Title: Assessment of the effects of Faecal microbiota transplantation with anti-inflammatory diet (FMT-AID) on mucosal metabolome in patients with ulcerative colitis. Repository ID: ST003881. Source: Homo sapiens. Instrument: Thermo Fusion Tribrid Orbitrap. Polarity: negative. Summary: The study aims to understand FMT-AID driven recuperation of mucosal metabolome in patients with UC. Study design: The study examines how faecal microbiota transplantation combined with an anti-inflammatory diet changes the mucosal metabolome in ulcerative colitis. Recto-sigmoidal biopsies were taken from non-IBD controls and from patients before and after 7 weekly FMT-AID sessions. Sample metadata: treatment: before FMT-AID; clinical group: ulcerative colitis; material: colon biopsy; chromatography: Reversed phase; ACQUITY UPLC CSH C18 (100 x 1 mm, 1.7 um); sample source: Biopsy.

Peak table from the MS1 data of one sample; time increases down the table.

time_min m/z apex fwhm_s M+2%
0.20 148.9389 2.0e4 23 -
0.20 116.9257 1.1e4 16 -
0.23 266.8729 9.4e3 20 -
0.26 129.9362 9.4e4 21 -
0.26 322.8869 2.5e4 27 -
0.26 194.9058 1.2e4 21 -
0.26 247.9237 1.1e4 21 -
0.26 385.8677 1.0e4 18 -
0.26 216.8537 9.3e3 14 -
0.26 201.1133 7.7e3 20 -
0.26 85.9463 7.6e3 16 -
0.26 314.8741 7.6e3 18 -
0.29 163.8973 3.1e4 20 -
0.29 119.9074 2.2e4 20 -
0.29 174.9263 1.8e4 20 -
0.29 101.9413 1.3e4 7 -
0.29 213.8877 1.2e4 20 -
0.29 130.9364 1.2e4 12 -
0.29 396.8913 9.1e3 20 -
0.29 171.9317 8.1e3 14 -
0.32 371.9011 4.2e4 25 -
0.32 309.8701 2.4e4 20 -
0.32 257.8567 1.2e4 18 -
0.32 390.8745 1.0e4 20 -
0.32 165.8943 1.0e4 16 -
0.32 337.8886 9.8e3 23 -
0.32 278.8534 9.7e3 12 -
0.32 297.9008 9.6e3 18 -
0.32 416.8468 9.2e3 20 -
0.32 116.9315 9.2e3 14 -
0.32 215.9368 8.5e3 12 -
0.32 100.9258 7.7e3 12 -
0.32 301.9182 6.8e3 11 -
0.35 99.9256 5.5e4 21 -
0.35 118.9267 5.2e4 23 -
0.35 184.9159 4.8e4 21 -
0.35 353.8961 4.7e4 21 -
0.35 90.9940 4.4e4 42 -
0.35 309.8566 4.2e4 20 -
0.35 291.8651 3.8e4 20 -
0.35 134.8945 3.8e4 18 -
0.35 102.9334 2.6e4 11 -
0.35 328.9038 2.4e4 23 -
0.35 311.8520 1.6e4 18 -
0.35 268.8686 1.1e4 23 -
0.35 324.8589 1.1e4 16 -
0.35 209.9191 9.8e3 21 -
0.35 443.8655 9.5e3 14 -
0.35 358.8101 8.6e3 11 -
0.35 488.8287 8.4e3 12 -
0.35 152.9253 8.3e3 16 -
0.35 536.8229 8.2e3 14 -
0.35 458.8619 7.5e3 12 -
0.38 241.8826 7.7e4 23 -
0.38 91.0051 4.5e4 23 -
0.38 307.8907 4.0e4 20 -
0.38 356.8307 3.3e4 18 -
0.38 424.8182 2.4e4 14 -
0.38 311.8336 2.1e4 20 -
0.38 329.8386 1.7e4 18 -
0.38 218.8538 1.3e4 18 -
0.38 200.8808 1.2e4 21 -
0.38 350.8584 1.1e4 16 -
0.38 142.9289 9.3e3 16 -
0.38 112.9877 8.0e3 7 -
0.38 307.8962 8.0e3 14 -
0.38 224.9215 8.0e3 11 -
0.38 286.9124 7.9e3 18 -
0.38 482.8117 7.8e3 12 -
0.38 387.8340 7.5e3 14 -
0.38 439.8886 6.9e3 16 -
0.41 160.9354 1.1e5 16 -
0.41 114.9339 9.5e4 23 -
0.41 352.8538 6.7e4 20 -
0.41 261.8511 6.2e4 20 -
0.41 90.9944 4.1e4 23 -
0.41 208.9346 2.6e4 23 -
0.41 420.8413 2.6e4 18 -
0.41 143.9353 1.3e4 21 -
0.41 89.0259 1.2e4 25 -
0.41 330.8993 9.9e3 21 -
0.41 492.8057 8.7e3 14 -
0.41 267.8482 8.2e3 21 -
0.41 427.8587 8.1e3 14 -
0.41 146.9340 7.2e3 16 -
0.44 91.0130 3.7e4 16 -
0.44 159.9390 3.1e4 16 -
0.44 145.9235 2.3e4 18 -
0.44 101.9336 2.2e4 20 -
0.44 130.9440 1.7e4 20 -
0.44 161.9356 1.4e4 12 -
0.44 237.9078 1.4e4 21 -
0.44 324.8824 1.1e4 21 -
0.44 136.8921 1.1e4 20 -
0.44 241.8999 9.3e3 23 -
0.44 259.8562 7.8e3 12 -
0.44 161.8940 7.7e3 23 -
0.47 365.8839 4.8e4 23 -
0.47 275.8799 4.3e4 23 -
0.47 246.8865 4.2e4 23 -
